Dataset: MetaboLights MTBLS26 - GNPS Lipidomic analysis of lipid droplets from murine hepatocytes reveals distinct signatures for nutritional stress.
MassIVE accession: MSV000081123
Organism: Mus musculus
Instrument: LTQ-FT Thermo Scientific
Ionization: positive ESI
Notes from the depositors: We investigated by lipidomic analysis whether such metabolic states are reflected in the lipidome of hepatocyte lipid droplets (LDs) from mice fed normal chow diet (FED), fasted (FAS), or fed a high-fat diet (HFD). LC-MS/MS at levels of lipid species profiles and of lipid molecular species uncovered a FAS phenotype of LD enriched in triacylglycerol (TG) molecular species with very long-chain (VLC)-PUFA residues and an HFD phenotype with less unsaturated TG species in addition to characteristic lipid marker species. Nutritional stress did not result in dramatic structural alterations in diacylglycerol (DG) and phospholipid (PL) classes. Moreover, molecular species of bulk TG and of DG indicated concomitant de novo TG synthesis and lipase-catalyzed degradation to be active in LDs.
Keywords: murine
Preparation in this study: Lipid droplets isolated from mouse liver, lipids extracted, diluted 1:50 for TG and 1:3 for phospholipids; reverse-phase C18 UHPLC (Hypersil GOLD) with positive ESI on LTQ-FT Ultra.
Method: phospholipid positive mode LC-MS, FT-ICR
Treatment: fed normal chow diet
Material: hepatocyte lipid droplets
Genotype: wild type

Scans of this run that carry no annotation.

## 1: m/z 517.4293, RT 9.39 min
m_z <- c(244.0909, 327.2561, 328.2199, 366.7802, 379.7273, 380.9414, 390.9120, 425.3103, 448.9416, 449.7805, 459.3654, 471.0000, 472.3633, 479.4546, 481.5455, 485.3596, 499.3195, 500.0431)
int <- c(37, 392, 89, 109, 36, 459, 279, 196, 1000, 290, 246, 50, 151, 53, 48, 198, 260, 159)

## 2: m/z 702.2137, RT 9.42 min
m_z <- c(184.0793, 207.1818, 281.2345, 353.3220, 429.2279, 444.9137, 455.4925, 483.7672, 495.5835, 502.4072, 565.8646, 633.7631, 639.3202, 656.6755, 666.3687, 667.1270, 684.5002, 685.1357)
int <- c(876, 75, 271, 184, 750, 304, 156, 156, 123, 114, 232, 128, 180, 121, 210, 136, 160, 1000)

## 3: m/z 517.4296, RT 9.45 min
m_z <- c(243.2236, 279.0344, 287.0000, 327.3174, 349.4092, 366.9251, 380.6867, 398.3636, 402.0481, 448.0500, 448.8332, 457.1809, 458.9091, 461.0909, 474.2727, 482.3636, 499.2577)
int <- c(187, 153, 54, 175, 260, 283, 324, 60, 135, 160, 1000, 233, 60, 59, 56, 89, 439)

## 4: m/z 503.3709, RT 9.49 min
m_z <- c(201.2010, 221.1474, 223.1361, 281.0959, 298.6925, 303.2587, 337.2108, 341.1063, 359.1426, 366.8626, 415.0423, 434.8036, 468.4753, 485.2669)
int <- c(83, 56, 43, 514, 38, 289, 270, 67, 1000, 58, 76, 145, 64, 59)

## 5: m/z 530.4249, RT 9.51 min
m_z <- c(257.2796, 317.0501, 326.1336, 335.8687, 341.3716, 358.8684, 369.1212, 411.3461, 425.2798, 444.9163, 461.9169, 462.9041, 467.4996, 471.9514, 485.2310, 495.3300, 495.9499, 512.4037)
int <- c(1000, 113, 118, 142, 577, 145, 604, 278, 317, 206, 621, 408, 115, 343, 716, 567, 141, 435)

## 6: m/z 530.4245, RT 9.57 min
m_z <- c(257.0792, 292.2380, 341.3849, 355.2996, 359.0418, 369.3563, 378.6865, 379.7760, 394.0422, 394.6773, 402.9279, 445.0051, 461.7812, 462.7087, 467.3097, 495.4134, 512.0068, 513.4479)
int <- c(623, 113, 357, 445, 156, 325, 113, 133, 127, 124, 377, 161, 507, 332, 589, 1000, 316, 296)

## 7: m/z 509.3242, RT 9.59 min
m_z <- c(246.1407, 257.1391, 285.2727, 351.1818, 365.0909, 367.3333, 372.7228, 407.3296, 420.3979, 423.8182, 440.8174, 451.2271, 459.8182, 463.3669, 491.4412)
int <- c(93, 130, 46, 42, 50, 226, 170, 118, 112, 51, 1000, 85, 42, 318, 433)

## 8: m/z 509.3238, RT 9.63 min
m_z <- c(161.1818, 216.0000, 265.1324, 266.9091, 296.0000, 323.0909, 327.1818, 367.3233, 440.7417, 462.8370, 463.3636, 464.1236, 490.5383, 491.4768)
int <- c(38, 46, 116, 36, 41, 40, 64, 107, 1000, 749, 64, 398, 90, 212)

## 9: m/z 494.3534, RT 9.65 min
m_z <- c(327.1500, 328.1932, 349.2029, 350.1713)
int <- c(153, 324, 465, 1000)

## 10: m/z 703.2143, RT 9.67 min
m_z <- c(184.1350, 223.1810, 281.1786, 295.2313, 356.2343, 371.1249, 429.0133, 430.0452, 445.9597, 462.5030, 482.1877, 488.8096, 566.8063, 626.4971, 634.6810, 667.4273, 685.3530, 686.4993)
int <- c(533, 120, 111, 76, 140, 122, 123, 106, 323, 67, 97, 117, 389, 217, 369, 312, 1000, 116)

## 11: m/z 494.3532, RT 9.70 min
m_z <- c(327.1778, 328.1845, 349.1684, 350.1637)
int <- c(131, 322, 423, 1000)

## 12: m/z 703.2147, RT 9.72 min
m_z <- c(184.1912, 223.2642, 297.0050, 341.1273, 370.9518, 371.9531, 383.1791, 420.0050, 429.2826, 430.3889, 445.9979, 452.3294, 566.8597, 645.2243, 667.5211, 675.3626, 685.2719, 686.4649)
int <- c(875, 122, 134, 100, 130, 88, 116, 180, 412, 129, 500, 91, 489, 102, 637, 122, 1000, 288)
